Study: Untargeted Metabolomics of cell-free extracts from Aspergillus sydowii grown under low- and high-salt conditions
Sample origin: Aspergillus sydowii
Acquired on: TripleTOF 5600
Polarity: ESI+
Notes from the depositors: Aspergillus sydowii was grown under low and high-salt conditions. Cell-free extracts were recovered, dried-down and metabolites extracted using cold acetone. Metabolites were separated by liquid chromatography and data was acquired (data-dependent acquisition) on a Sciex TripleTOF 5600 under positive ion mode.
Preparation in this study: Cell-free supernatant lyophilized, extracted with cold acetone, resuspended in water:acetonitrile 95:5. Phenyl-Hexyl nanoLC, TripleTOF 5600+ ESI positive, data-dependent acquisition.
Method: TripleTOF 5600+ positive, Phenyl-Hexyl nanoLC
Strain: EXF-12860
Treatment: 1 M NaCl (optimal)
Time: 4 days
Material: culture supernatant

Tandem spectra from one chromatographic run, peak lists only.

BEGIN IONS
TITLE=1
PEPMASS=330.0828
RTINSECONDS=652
227.983 94
243.045 30
283.999 25
284.049 28
284.075 27
284.093 21
285.053 100
285.174 20
289.048 48
330.084 33
END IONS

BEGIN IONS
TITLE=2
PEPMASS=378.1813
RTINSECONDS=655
136.061 15
143.119 100
148.064 32
171.079 30
171.114 51
205.081 26
268.129 52
318.124 86
341.128 20
342.149 16
END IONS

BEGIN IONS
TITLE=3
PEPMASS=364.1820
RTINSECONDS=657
157.128 4
159.079 7
173.087 6
180.065 65
185.127 100
189.086 14
197.126 6
318.082 9
323.055 5
323.098 9
END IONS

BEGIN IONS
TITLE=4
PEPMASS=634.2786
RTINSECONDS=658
171.076 23
188.103 31
189.088 42
318.145 58
336.155 27
375.161 26
418.201 96
446.201 100
506.205 38
506.226 88
END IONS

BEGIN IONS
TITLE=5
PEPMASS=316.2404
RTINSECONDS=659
159.065 11
176.092 26
216.122 100
260.150 5
END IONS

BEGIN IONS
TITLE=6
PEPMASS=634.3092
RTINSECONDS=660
171.075 20
188.102 19
189.086 39
290.148 21
318.144 54
336.152 14
375.165 10
418.207 61
446.203 100
506.222 92
END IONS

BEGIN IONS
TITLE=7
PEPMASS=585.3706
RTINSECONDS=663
166.160 1
184.171 12
284.186 21
285.183 2
385.268 5
415.182 1
445.247 1
467.352 1
485.287 5
585.376 100
END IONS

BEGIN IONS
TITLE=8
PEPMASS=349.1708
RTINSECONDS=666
136.075 8
227.137 5
261.122 100
291.080 5
307.142 8
331.133 7
331.195 5
END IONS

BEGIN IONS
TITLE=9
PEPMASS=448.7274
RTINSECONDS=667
116.073 14
171.079 14
242.112 16
268.129 11
286.140 100
327.196 10
355.202 11
370.162 12
370.184 10
412.216 12
END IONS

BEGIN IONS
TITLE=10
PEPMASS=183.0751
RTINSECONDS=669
97.972 28
105.036 23
127.017 38
127.034 18
137.055 41
137.097 16
141.959 100
155.047 65
155.068 30
165.101 20
END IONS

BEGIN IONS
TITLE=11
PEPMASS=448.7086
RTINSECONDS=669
171.075 22
173.095 19
189.082 32
227.139 51
286.135 100
287.142 29
344.008 19
355.190 38
403.060 21
412.198 28
END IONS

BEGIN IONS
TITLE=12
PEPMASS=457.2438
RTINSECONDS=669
197.128 16
213.125 12
227.145 14
261.121 100
311.087 41
311.106 8
329.102 7
344.165 10
344.185 13
359.691 7
END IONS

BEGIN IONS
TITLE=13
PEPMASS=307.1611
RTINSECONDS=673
249.121 100
261.147 6
END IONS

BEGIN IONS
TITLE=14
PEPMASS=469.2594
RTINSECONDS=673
168.172 10
197.130 29
225.123 9
227.137 100
243.134 53
286.199 4
END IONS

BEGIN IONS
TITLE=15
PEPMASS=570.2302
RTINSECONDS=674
252.059 5
269.992 9
326.056 24
327.058 4
450.120 29
463.133 12
506.177 100
524.204 6
552.213 20
END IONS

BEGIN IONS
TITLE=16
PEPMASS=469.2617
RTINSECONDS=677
132.103 5
168.138 13
168.173 25
197.126 31
227.138 100
243.132 52
302.196 9
END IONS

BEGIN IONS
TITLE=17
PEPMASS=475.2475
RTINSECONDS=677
227.142 5
249.119 100
362.185 12
475.244 12
END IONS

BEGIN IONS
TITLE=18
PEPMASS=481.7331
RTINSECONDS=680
227.138 100
228.141 24
267.026 7
281.043 9
283.056 32
284.058 6
285.044 4
368.661 8
424.178 5
464.174 10
END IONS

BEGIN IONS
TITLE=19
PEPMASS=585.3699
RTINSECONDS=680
227.138 17
265.086 5
284.186 4
359.178 23
359.679 7
385.267 3
473.207 5
491.215 23
492.217 4
585.372 100
END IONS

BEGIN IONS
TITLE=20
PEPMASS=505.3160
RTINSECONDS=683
467.346 100
469.355 15
505.314 56
END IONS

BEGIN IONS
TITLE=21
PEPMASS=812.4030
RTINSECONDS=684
242.111 18
313.183 19
341.180 27
370.219 15
513.268 69
541.261 35
612.334 23
640.327 97
697.341 23
812.414 100
END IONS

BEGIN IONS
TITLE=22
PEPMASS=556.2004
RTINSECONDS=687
227.141 13
282.049 8
283.056 9
329.070 18
330.066 20
447.115 8
492.179 20
509.189 17
510.192 100
538.163 14
END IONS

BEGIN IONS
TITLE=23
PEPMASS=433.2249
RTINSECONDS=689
116.072 37
173.094 96
183.117 21
227.142 35
263.048 25
281.053 28
327.083 23
389.112 100
415.093 51
415.121 25
END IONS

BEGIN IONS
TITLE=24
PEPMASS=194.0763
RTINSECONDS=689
87.045 8
108.045 10
136.074 16
164.072 7
166.086 100
END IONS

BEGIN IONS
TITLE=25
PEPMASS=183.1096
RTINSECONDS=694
98.987 9
109.024 11
123.080 8
127.017 12
127.123 9
137.053 11
141.960 29
155.051 34
155.118 73
183.113 100
END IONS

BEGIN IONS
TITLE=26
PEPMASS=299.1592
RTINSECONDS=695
123.117 5
143.091 5
156.110 5
173.105 6
257.240 10
267.022 10
281.057 24
282.060 5
283.046 100
295.102 13
END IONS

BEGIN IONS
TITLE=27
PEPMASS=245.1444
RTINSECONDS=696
132.103 10
157.035 15
157.098 23
158.003 6
158.973 7
181.097 100
199.068 7
204.009 9
227.085 7
227.137 11
END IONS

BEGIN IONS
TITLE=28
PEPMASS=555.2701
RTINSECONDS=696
155.080 92
163.070 75
275.114 98
337.185 100
365.224 62
368.223 63
397.170 65
494.258 73
494.286 73
542.229 61
END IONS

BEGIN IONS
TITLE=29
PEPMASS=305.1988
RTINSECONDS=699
123.115 47
143.094 36
189.073 23
193.140 45
202.106 99
245.147 48
246.131 100
271.836 45
302.191 39
305.198 91
END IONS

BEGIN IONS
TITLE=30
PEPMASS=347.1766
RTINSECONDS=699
102.091 19
147.068 9
189.124 19
242.146 8
270.170 100
301.071 7
301.207 9
347.175 27
END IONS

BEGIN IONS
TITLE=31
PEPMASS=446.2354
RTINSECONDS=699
202.106 20
246.138 16
284.688 9
334.730 17
335.232 17
341.012 19
341.034 8
342.017 100
412.943 16
430.082 21
END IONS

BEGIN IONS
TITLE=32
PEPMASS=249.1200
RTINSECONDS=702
137.060 5
157.032 3
157.098 3
161.094 9
162.993 3
176.121 3
203.074 9
207.084 13
231.120 12
249.124 100
END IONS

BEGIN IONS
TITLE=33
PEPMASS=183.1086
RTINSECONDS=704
97.969 7
98.984 13
127.015 22
127.123 16
137.053 7
141.957 33
155.046 30
155.118 83
165.055 6
183.109 100
END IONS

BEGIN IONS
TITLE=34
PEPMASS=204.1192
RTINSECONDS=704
86.097 11
102.947 8
130.978 9
132.103 9
145.963 17
158.001 18
158.117 100
158.973 74
186.114 12
188.987 9
END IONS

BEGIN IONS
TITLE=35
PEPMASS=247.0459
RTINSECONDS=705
57.075 13
158.972 35
160.953 13
165.101 9
183.114 100
188.013 23
188.984 12
202.107 12
206.027 9
229.110 25
END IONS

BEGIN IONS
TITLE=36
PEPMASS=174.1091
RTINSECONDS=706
86.098 47
128.107 100
132.102 70
156.102 36
174.112 72
END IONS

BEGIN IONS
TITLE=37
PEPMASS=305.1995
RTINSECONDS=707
123.116 30
189.131 29
193.138 89
202.106 98
223.825 30
246.130 47
265.166 24
302.198 100
303.193 35
305.201 82
END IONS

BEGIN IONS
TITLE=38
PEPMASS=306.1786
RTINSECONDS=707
123.122 52
143.096 40
202.105 29
219.177 69
245.140 41
261.114 30
261.131 100
264.119 85
265.159 55
288.127 25
END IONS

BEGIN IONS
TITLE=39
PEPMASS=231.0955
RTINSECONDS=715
171.118 5
173.011 6
181.096 100
183.103 20
231.098 47
END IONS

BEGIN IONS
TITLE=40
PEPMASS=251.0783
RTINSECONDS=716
121.030 19
139.039 54
149.023 30
160.997 5
177.055 12
205.061 9
233.094 5
233.135 32
233.188 8
251.081 100
END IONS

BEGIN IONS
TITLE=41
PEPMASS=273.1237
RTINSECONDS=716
123.117 10
185.142 6
190.983 9
202.111 11
209.111 10
227.138 8
227.176 30
255.114 97
255.169 20
273.124 100
END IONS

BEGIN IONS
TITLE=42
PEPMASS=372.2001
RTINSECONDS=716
73.048 6
266.998 19
267.998 54
282.050 4
318.132 9
356.070 100
END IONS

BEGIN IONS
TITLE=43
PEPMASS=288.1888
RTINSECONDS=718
123.116 28
143.094 29
145.050 22
190.125 11
200.146 29
202.107 100
203.114 15
243.146 28
245.152 12
284.182 12
END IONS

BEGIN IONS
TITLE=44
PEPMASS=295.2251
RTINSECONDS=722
123.117 39
143.094 44
193.139 24
202.107 100
216.123 63
223.823 38
227.139 17
245.149 39
250.155 30
261.832 25
END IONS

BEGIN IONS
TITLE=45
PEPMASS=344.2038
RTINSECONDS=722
123.116 5
130.084 20
176.093 1
202.106 1
212.175 1
216.124 13
242.138 1
344.206 100
END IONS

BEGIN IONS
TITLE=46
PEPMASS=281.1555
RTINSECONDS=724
87.045 100
133.081 9
150.023 7
193.125 9
223.069 6
228.120 5
234.994 13
263.094 34
263.177 9
265.021 5
END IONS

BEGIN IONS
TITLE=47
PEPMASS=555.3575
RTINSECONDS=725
140.145 3
166.156 1
216.124 4
298.201 15
341.243 11
367.253 1
416.216 1
416.246 1
423.322 9
555.363 100
END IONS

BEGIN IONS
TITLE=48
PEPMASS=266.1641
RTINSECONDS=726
120.058 16
123.117 25
130.086 9
143.095 9
145.047 8
171.123 9
202.108 49
228.122 8
258.168 17
266.162 100
END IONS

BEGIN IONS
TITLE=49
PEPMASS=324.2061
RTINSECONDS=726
123.116 16
143.094 11
145.047 12
193.138 19
202.107 59
280.097 100
283.105 32
299.071 22
302.198 18
324.210 76
END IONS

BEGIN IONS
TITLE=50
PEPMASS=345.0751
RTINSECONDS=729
123.118 4
202.107 11
245.152 5
285.183 7
299.071 100
345.077 45
END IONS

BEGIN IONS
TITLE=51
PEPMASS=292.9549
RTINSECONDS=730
123.116 40
143.093 39
145.050 19
193.138 17
202.107 100
203.108 28
216.122 44
239.164 18
245.151 29
285.185 18
END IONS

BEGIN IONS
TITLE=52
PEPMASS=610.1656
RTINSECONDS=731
286.036 15
314.035 26
315.042 35
316.052 18
330.024 21
348.038 11
350.039 11
483.093 70
531.141 31
574.150 100
END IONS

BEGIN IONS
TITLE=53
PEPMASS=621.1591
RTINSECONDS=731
261.128 12
280.102 8
315.043 100
317.042 7
333.047 15
361.047 58
484.102 11
532.129 5
575.160 23
575.190 10
END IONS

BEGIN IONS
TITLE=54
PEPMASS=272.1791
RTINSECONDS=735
102.092 19
123.117 36
143.094 21
145.048 15
193.139 66
202.108 100
223.822 35
245.151 19
251.842 17
272.180 30
END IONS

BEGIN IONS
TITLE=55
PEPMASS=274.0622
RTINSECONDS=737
123.117 54
143.093 31
145.051 14
162.075 15
184.137 14
193.138 39
202.108 100
227.138 21
243.147 19
245.147 29
END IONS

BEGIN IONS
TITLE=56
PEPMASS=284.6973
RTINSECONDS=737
123.117 32
143.095 18
145.048 19
165.077 10
168.141 11
178.130 11
202.108 100
203.112 24
243.148 46
272.195 12
END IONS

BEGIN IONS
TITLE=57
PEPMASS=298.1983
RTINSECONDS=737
159.066 8
216.123 100
240.163 9
281.056 6
282.054 45
298.200 66
END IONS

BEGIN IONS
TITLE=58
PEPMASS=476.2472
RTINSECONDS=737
123.116 3
204.085 4
216.122 20
244.117 7
262.127 36
272.032 2
288.151 2
302.047 3
474.747 2
476.246 100
END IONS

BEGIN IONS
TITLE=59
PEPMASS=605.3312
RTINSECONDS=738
367.265 5
485.282 8
567.360 100
569.368 21
605.327 11
END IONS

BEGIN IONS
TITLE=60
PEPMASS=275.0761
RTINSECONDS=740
102.093 16
123.118 45
143.095 32
145.048 19
184.134 16
193.139 45
202.108 100
238.915 38
243.146 25
245.150 32
END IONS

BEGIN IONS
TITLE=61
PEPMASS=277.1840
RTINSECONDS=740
86.097 16
123.115 15
136.075 96
143.094 16
171.112 19
202.108 44
204.139 42
232.134 10
245.143 12
249.158 100
END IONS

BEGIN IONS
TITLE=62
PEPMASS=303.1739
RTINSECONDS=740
122.056 16
123.116 18
145.050 11
165.106 8
202.107 43
203.121 18
216.131 6
249.920 7
285.138 6
303.176 100
END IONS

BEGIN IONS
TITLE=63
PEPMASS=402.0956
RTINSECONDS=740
202.103 9
228.015 8
253.996 7
283.076 14
310.083 8
338.087 11
348.069 7
356.098 35
384.089 100
402.099 39
END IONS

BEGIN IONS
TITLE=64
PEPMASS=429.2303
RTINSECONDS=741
103.040 18
133.090 13
211.144 100
295.094 27
313.076 7
341.022 10
365.120 48
367.208 10
394.068 11
409.183 9
END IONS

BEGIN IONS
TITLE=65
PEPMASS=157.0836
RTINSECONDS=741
55.022 5
55.059 24
69.072 24
81.075 6
83.088 100
111.081 58
129.091 6
139.077 23
139.120 12
END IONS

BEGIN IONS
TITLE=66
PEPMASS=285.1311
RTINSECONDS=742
69.035 24
111.045 24
121.063 55
129.055 78
147.065 100
165.074 36
197.072 26
202.107 66
227.160 25
267.110 37
END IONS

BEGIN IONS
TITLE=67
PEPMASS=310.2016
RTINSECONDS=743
123.117 48
143.095 36
145.050 22
202.108 78
216.123 34
222.158 23
223.028 100
227.140 23
245.156 27
310.206 82
END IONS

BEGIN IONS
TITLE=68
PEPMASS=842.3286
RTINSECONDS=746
226.006 11
256.001 12
282.066 4
300.076 41
422.063 15
448.128 100
466.138 44
632.209 7
END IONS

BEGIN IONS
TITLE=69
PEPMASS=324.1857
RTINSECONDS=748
120.057 23
123.118 16
143.093 7
145.049 8
193.139 6
202.119 100
245.146 6
246.134 30
260.133 7
302.197 6
END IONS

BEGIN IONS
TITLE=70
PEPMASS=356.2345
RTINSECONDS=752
123.116 37
143.093 25
202.107 100
216.122 33
245.144 20
268.002 32
284.686 24
285.184 21
302.200 21
356.232 39
END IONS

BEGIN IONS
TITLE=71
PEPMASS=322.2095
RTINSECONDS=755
123.118 36
143.093 42
145.048 25
188.983 28
202.108 100
234.020 28
245.148 46
260.149 31
276.176 30
322.211 88
END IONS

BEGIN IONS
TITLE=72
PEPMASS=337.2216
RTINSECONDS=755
123.116 37
143.094 24
145.048 19
193.139 20
202.107 100
216.122 22
245.150 23
284.187 20
285.188 23
302.194 18
END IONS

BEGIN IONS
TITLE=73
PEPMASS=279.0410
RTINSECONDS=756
123.116 6
143.095 6
149.023 100
202.107 17
205.084 9
END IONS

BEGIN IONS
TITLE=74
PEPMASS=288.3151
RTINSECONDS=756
74.062 16
123.116 43
143.095 28
145.049 19
156.139 17
202.107 100
216.123 17
243.147 16
245.148 24
284.185 15
END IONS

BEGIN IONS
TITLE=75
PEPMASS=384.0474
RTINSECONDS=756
123.116 22
143.095 24
202.107 100
216.125 24
245.148 16
250.154 16
284.186 22
285.185 22
302.199 21
324.219 18
END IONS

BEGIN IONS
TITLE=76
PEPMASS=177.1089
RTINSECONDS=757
61.031 25
89.061 100
149.045 5
END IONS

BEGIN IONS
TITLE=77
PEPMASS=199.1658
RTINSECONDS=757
69.072 21
111.042 18
111.117 100
157.058 13
157.977 6
181.122 7
199.168 49
END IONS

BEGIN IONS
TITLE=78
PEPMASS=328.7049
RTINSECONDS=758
123.116 23
143.095 15
145.050 17
202.106 100
203.110 18
216.124 31
243.146 23
245.148 11
250.154 12
257.165 23
END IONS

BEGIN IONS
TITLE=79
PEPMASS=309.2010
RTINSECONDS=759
123.116 37
143.095 37
144.101 23
202.107 100
216.123 34
221.147 24
221.162 24
228.136 21
284.182 21
309.199 41
END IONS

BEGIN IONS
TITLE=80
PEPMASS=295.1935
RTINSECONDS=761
123.116 58
143.094 34
145.048 22
184.132 22
202.106 100
207.035 21
216.122 27
249.090 47
277.148 23
295.194 39
END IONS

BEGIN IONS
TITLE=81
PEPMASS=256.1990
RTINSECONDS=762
123.117 15
171.119 18
182.187 68
198.123 5
202.102 29
211.143 100
211.167 10
238.112 36
END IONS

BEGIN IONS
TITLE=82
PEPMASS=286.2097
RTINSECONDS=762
112.076 63
123.117 46
143.096 22
184.134 28
202.107 100
223.142 49
226.058 37
227.141 19
243.147 27
284.191 23
END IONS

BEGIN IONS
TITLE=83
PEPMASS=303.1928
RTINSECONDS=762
123.115 33
143.094 34
145.048 31
202.108 100
216.117 21
216.127 18
227.146 13
243.144 39
245.152 15
284.189 21
END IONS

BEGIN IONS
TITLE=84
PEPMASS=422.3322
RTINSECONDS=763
182.191 17
211.144 100
212.148 96
END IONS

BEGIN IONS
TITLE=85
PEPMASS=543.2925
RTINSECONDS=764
89.061 23
99.043 14
133.085 47
155.076 27
199.098 15
243.120 24
261.136 15
287.147 14
305.158 30
543.291 100
END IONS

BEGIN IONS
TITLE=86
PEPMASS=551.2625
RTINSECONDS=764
295.096 100
313.113 24
505.229 22
END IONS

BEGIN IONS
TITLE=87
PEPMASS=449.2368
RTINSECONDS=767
202.112 19
211.145 80
251.028 15
267.062 18
268.061 15
343.025 23
344.174 100
344.671 31
345.020 17
431.095 14
END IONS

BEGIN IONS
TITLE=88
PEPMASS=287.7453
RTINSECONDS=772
81.070 15
123.115 42
143.092 26
145.047 24
184.133 15
202.105 100
216.121 21
227.136 15
245.150 19
284.186 19
END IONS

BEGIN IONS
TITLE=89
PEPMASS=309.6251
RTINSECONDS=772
123.115 38
143.091 18
145.049 34
193.140 25
202.110 100
203.110 17
216.122 21
227.133 25
245.154 17
284.178 18
END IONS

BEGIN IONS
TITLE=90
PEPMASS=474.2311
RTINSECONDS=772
123.118 4
216.126 11
220.083 3
260.113 67
286.127 3
474.234 100
END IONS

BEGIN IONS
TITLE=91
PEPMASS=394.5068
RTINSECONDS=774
123.117 27
143.094 29
202.107 100
216.123 20
245.151 22
250.153 29
284.187 23
285.183 30
302.196 17
324.215 15
END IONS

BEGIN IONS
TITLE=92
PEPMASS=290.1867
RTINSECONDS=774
123.117 42
143.097 26
148.097 100
190.127 30
202.107 88
216.124 27
243.141 33
245.128 99
284.190 21
290.185 18
END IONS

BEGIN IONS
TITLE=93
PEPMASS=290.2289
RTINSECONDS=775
123.116 23
143.094 28
145.047 21
148.095 100
190.124 16
202.108 86
216.122 21
227.139 19
245.131 98
285.182 16
END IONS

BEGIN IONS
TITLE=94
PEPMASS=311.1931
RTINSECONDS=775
123.119 20
143.094 36
145.047 19
202.110 100
216.133 23
227.138 24
243.149 18
284.195 22
293.690 18
302.202 40
END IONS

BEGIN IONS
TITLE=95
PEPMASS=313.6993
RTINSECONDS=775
123.117 45
143.094 32
145.049 16
202.107 100
216.123 57
227.139 13
243.147 15
245.150 22
250.156 31
284.186 14
END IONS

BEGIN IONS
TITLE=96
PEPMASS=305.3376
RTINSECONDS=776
123.117 51
143.095 35
145.051 19
184.134 17
202.108 100
203.109 15
216.122 40
243.150 27
245.147 38
250.154 28
END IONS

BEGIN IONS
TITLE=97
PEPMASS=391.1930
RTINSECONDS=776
123.116 29
143.095 44
202.108 100
216.122 85
250.156 52
284.184 27
284.685 46
337.967 37
384.738 42
391.195 64
END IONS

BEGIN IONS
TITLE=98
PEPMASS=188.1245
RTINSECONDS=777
57.038 6
86.099 51
132.103 100
142.123 87
170.118 38
188.128 81
END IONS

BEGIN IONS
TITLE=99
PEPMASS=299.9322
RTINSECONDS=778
123.117 52
124.118 21
143.096 35
171.124 31
202.108 100
208.812 27
258.171 60
282.055 23
284.051 21
284.191 21
END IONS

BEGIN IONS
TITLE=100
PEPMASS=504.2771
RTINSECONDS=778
123.114 2
176.097 2
189.078 4
216.121 40
290.156 13
298.198 2
425.776 2
504.277 100
END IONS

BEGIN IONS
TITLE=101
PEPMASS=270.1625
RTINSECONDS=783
120.056 20
122.054 33
123.116 44
143.093 18
145.046 22
202.108 100
203.120 46
245.145 21
252.131 17
270.163 73
END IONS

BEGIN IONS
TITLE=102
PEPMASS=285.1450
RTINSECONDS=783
116.071 16
123.117 11
165.080 11
197.048 8
202.106 15
214.139 9
223.080 8
267.113 100
267.144 9
268.137 10
END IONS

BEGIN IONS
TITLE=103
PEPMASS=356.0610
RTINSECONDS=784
123.116 23
143.094 33
145.051 18
202.106 100
216.123 30
245.150 19
250.156 18
284.189 19
284.685 26
285.183 18
END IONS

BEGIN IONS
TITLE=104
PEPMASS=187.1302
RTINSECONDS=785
95.087 22
98.978 27
116.952 14
128.951 60
140.989 22
141.091 50
141.958 100
145.955 41
155.108 12
187.130 29
END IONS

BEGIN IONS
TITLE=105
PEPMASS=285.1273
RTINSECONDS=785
116.069 25
123.117 6
142.088 10
143.092 7
197.045 10
202.108 24
216.126 7
245.144 6
267.112 100
285.125 54
END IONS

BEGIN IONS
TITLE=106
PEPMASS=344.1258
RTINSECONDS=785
123.117 33
143.094 35
145.049 19
184.132 18
202.107 100
216.124 19
245.146 22
284.187 24
284.686 26
285.183 17
END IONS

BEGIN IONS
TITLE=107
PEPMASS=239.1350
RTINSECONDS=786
151.035 18
165.018 9
179.079 31
179.114 9
181.070 11
193.044 35
193.057 13
193.107 19
197.075 19
221.128 100
END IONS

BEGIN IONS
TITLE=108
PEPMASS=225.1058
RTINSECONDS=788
123.003 5
147.044 5
175.038 26
179.065 4
207.065 100
209.030 5
225.110 15
END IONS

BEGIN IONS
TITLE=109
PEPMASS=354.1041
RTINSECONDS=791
123.117 9
195.148 6
202.107 23
203.115 7
216.122 6
241.146 8
269.090 23
284.184 9
313.084 100
331.098 10
END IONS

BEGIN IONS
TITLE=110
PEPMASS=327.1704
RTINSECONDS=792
123.116 26
143.094 28
202.109 79
245.154 17
269.196 52
281.134 100
284.189 19
285.185 19
299.148 25
327.168 18
END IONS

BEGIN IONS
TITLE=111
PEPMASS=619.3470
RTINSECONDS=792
166.159 5
367.260 7
581.378 100
583.382 21
END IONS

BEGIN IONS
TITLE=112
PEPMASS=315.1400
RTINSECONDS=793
123.116 6
133.064 100
145.046 5
147.066 6
151.077 5
165.072 9
184.139 8
202.110 16
279.123 11
297.142 12
END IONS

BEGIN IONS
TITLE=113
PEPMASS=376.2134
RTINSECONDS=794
123.119 31
143.096 34
145.049 22
190.125 29
202.106 100
216.122 31
235.107 21
261.833 19
284.180 23
346.144 40
END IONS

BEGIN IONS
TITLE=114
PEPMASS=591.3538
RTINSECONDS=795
89.063 70
131.066 10
133.085 100
177.114 47
177.130 6
221.139 14
265.176 11
307.113 36
359.112 4
591.352 56
END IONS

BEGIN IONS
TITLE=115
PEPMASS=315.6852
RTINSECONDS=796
123.118 37
133.065 23
146.060 57
154.074 46
171.128 37
195.077 25
202.107 100
216.125 24
286.048 28
298.123 48
END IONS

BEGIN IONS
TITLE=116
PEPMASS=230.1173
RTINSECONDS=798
142.941 11
144.990 15
146.976 14
156.048 14
160.954 32
168.109 8
188.129 14
188.984 100
212.111 72
230.120 57
END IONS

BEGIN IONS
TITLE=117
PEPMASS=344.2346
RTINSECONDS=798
123.116 26
143.095 31
202.109 80
203.110 16
216.127 16
240.195 27
284.188 17
284.686 22
285.184 21
286.201 100
END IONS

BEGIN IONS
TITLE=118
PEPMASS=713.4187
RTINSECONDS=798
123.117 1
159.065 2
216.123 34
242.134 2
285.179 3
298.201 21
499.302 20
581.378 2
713.421 100
END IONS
